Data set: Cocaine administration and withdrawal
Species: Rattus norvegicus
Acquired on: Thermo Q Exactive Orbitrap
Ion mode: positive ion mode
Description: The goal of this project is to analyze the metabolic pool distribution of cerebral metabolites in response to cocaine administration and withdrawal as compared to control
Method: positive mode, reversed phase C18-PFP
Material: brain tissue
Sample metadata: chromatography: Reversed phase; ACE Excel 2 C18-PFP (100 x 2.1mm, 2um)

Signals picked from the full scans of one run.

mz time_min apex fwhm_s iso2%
992.1 4.12 1.4e5 3 -
139.2 4.13 2.1e6 2 2
212.0 4.13 6.9e5 2 -
195.2 4.13 2.7e5 2 -
435.1 4.14 1.9e5 2 -
870.0 4.14 1.4e5 3 -
643.5 4.14 1.3e5 2 13
449.8 4.17 1.9e5 2 -
426.4 4.18 1.4e5 3 17
464.5 4.20 2.4e5 2 -
96.0 4.21 1.4e5 8 -
479.1 4.23 2.3e5 2 -
493.8 4.25 3.1e5 2 -
508.6 4.27 2.6e5 2 -
523.2 4.30 3.1e5 2 -
537.9 4.32 3.1e5 2 -
161.1 4.32 1.8e5 2 -
552.7 4.34 2.8e5 3 -
567.3 4.36 3.0e5 2 -
581.9 4.38 2.9e5 2 -
116.2 4.38 1.5e5 156 -
596.7 4.39 1.8e5 2 -
611.4 4.41 2.0e5 3 -
454.4 4.42 1.7e5 6 23
626.0 4.43 1.5e5 2 -
486.3 4.45 1.5e5 5 19
640.6 4.45 1.5e5 2 -
485.1 4.45 1.4e5 2 -
496.2 4.47 1.5e5 2 -
518.1 4.49 1.8e5 2 26
529.2 4.51 2.0e5 2 24
242.0 4.51 2.7e6 2 6
225.2 4.51 1.0e6 2 -
256.7 4.51 2.4e5 2 -
256.0 4.51 2.4e5 2 -
540.0 4.52 1.5e5 2 -
226.1 4.53 1.3e6 2 -
209.2 4.53 4.5e5 2 -
227.1 4.53 4.5e5 2 -
210.2 4.53 1.4e5 2 -
199.2 4.53 3.2e5 2 -
208.3 4.53 1.7e5 2 -
551.1 4.54 2.3e5 2 -
562.1 4.55 1.6e5 2 -
573.1 4.56 2.2e5 2 -
584.3 4.57 2.2e5 2 -
595.1 4.58 1.6e5 2 -
606.1 4.60 1.5e5 2 -
408.3 4.60 1.8e5 2 -
617.2 4.60 1.6e5 2 -
254.2 4.63 1.5e5 2 -
223.1 4.64 1.5e5 3 -
532.6 4.65 1.3e5 3 29
541.4 4.65 1.5e5 2 -
550.2 4.66 1.7e5 2 -
559.0 4.68 1.8e5 3 -
567.9 4.68 2.1e5 3 -
576.6 4.69 2.1e5 2 -
577.6 4.69 1.3e5 2 -
577.0 4.70 2.4e5 3 -
585.4 4.70 2.4e5 2 -
594.2 4.70 2.2e5 2 -
603.1 4.72 2.2e5 2 -
611.9 4.72 2.5e5 2 -
256.0 4.73 7.8e5 2 7
239.2 4.73 2.8e5 2 -
620.6 4.73 2.2e5 2 -
520.3 4.73 1.7e5 2 -
629.5 4.74 1.7e5 2 -
527.6 4.74 1.6e5 2 -
534.9 4.74 2.1e5 2 -
638.3 4.74 2.0e5 2 27
647.0 4.74 1.5e5 2 -
535.8 4.74 1.4e5 2 -
549.5 4.75 1.3e5 2 -
158.2 4.76 8.5e5 2 -
655.9 4.76 1.4e5 2 -
557.0 4.76 1.4e5 2 -
396.1 4.77 3.3e5 2 6
228.2 4.79 1.4e5 2 -
279.1 4.80 3.4e5 2 -
244.1 4.82 1.7e5 2 -
102.2 4.86 4.9e5 65 -
225.2 4.89 6.1e5 2 -
186.2 4.90 2.1e5 3 -
209.2 4.98 6.3e5 2 -
179.2 4.99 9.8e5 2 -
468.1 4.99 6.0e5 3 7
498.1 5.00 1.4e5 2 -
326.4 5.04 1.6e5 3 -
96.1 5.04 1.6e5 5 -
300.1 5.05 2.2e5 2 -
299.4 5.05 1.3e5 2 -
271.2 5.07 1.4e5 2 -
330.1 5.07 5.1e5 2 -
234.0 5.07 2.4e5 2 -
217.1 5.08 2.5e5 2 -
335.2 5.08 1.5e5 2 -
306.2 5.09 8.7e6 2 2
289.1 5.09 1.2e6 2 -
311.3 5.09 4.0e5 3 -
334.0 5.09 2.4e5 2 -
288.4 5.09 2.0e5 3 -
262.0 5.11 5.0e5 2 -
245.1 5.11 2.2e5 3 -
540.2 5.12 2.8e5 2 11
341.9 5.12 1.9e5 2 -
277.9 5.13 3.4e5 2 -
246.1 5.14 3.9e5 2 -
229.2 5.14 2.5e5 2 -
165.0 5.14 1.6e5 26 -
283.2 5.14 1.6e5 2 -
260.0 5.15 2.8e5 2 -
354.2 5.16 4.1e5 2 7
359.4 5.16 1.3e5 2 -
324.4 5.17 2.4e6 2 4
323.5 5.17 4.3e5 2 -
346.3 5.17 1.7e5 2 -
647.2 5.17 1.5e5 2 -
332.0 5.19 1.1e6 2 -
337.3 5.19 4.7e5 2 -
235.2 5.19 1.6e5 2 -
426.2 5.20 3.2e5 2 -
342.0 5.20 1.3e5 2 -
314.1 5.24 1.4e5 2 -
284.0 5.24 1.4e5 2 -
361.0 5.26 3.4e6 2 3
329.9 5.26 5.0e5 2 -
313.1 5.26 2.3e5 2 -
378.2 5.26 1.4e7 2 3
383.3 5.26 9.6e5 2 4
289.1 5.26 1.3e5 2 -
334.1 5.28 6.5e5 2 6
87.2 5.28 4.5e5 24 -
279.1 5.28 3.5e5 3 -
339.3 5.28 2.2e5 2 -
272.0 5.28 1.6e5 2 -
290.1 5.34 2.1e5 3 -
206.2 5.34 1.8e5 2 -
252.2 5.35 1.5e5 2 -
304.0 5.36 1.9e5 2 -
522.4 5.38 1.4e5 2 -
542.4 5.38 1.4e5 2 -
450.3 5.39 2.2e7 2 5
433.2 5.39 4.6e6 2 5
455.4 5.39 2.3e6 2 5
533.7 5.39 1.9e5 4 -
500.2 5.39 1.7e5 2 -
432.6 5.39 5.4e5 3 -
492.1 5.39 1.9e5 3 -
494.3 5.42 1.4e5 2 -
502.3 5.46 1.9e5 2 -
394.1 5.47 4.8e5 2 5
478.3 5.47 2.4e5 2 -
520.4 5.47 1.9e5 2 -
399.3 5.47 1.8e5 2 -
505.1 5.49 2.5e6 2 6
522.3 5.49 1.6e7 2 5
527.4 5.49 1.7e6 2 6
504.5 5.49 2.6e5 4 -
564.1 5.49 1.7e5 2 -
272.4 5.49 1.3e5 2 -
370.1 5.50 6.3e5 2 -
375.4 5.50 1.8e5 2 -
96.9 5.51 1.9e5 5 -
346.1 5.54 5.2e5 2 -
642.2 5.54 2.2e5 3 22
680.2 5.54 1.8e5 3 -
351.4 5.54 1.4e5 2 -
332.1 5.54 1.3e5 3 -
396.2 5.56 1.3e6 2 4
401.4 5.56 3.7e5 2 10
594.3 5.58 1.2e7 2 7
599.6 5.58 1.4e6 2 9
577.2 5.58 1.2e6 2 7
480.3 5.58 5.3e5 2 8
320.2 5.58 3.0e5 2 -
502.4 5.58 1.9e5 2 -
544.4 5.58 1.7e5 2 -
636.3 5.58 1.3e5 3 -
576.6 5.58 2.4e5 2 -
372.2 5.59 5.5e5 2 -
377.4 5.59 1.8e5 2 -
296.2 5.60 1.3e5 2 -
456.2 5.63 1.6e5 3 -
666.3 5.67 5.8e6 2 10
671.6 5.67 1.5e6 2 10
649.2 5.67 4.7e5 2 12
348.1 5.68 4.4e5 2 7
322.2 5.68 2.1e5 2 -
353.4 5.68 1.9e5 2 -
374.1 5.72 2.0e6 2 5
379.4 5.72 6.2e5 2 -
734.8 5.72 4.9e5 2 15
734.1 5.72 4.2e5 2 -
357.2 5.72 1.9e5 2 -
373.5 5.72 1.8e5 3 -
378.3 5.76 6.1e5 2 -
380.7 5.76 1.6e5 2 -
369.8 5.76 1.5e5 2 -
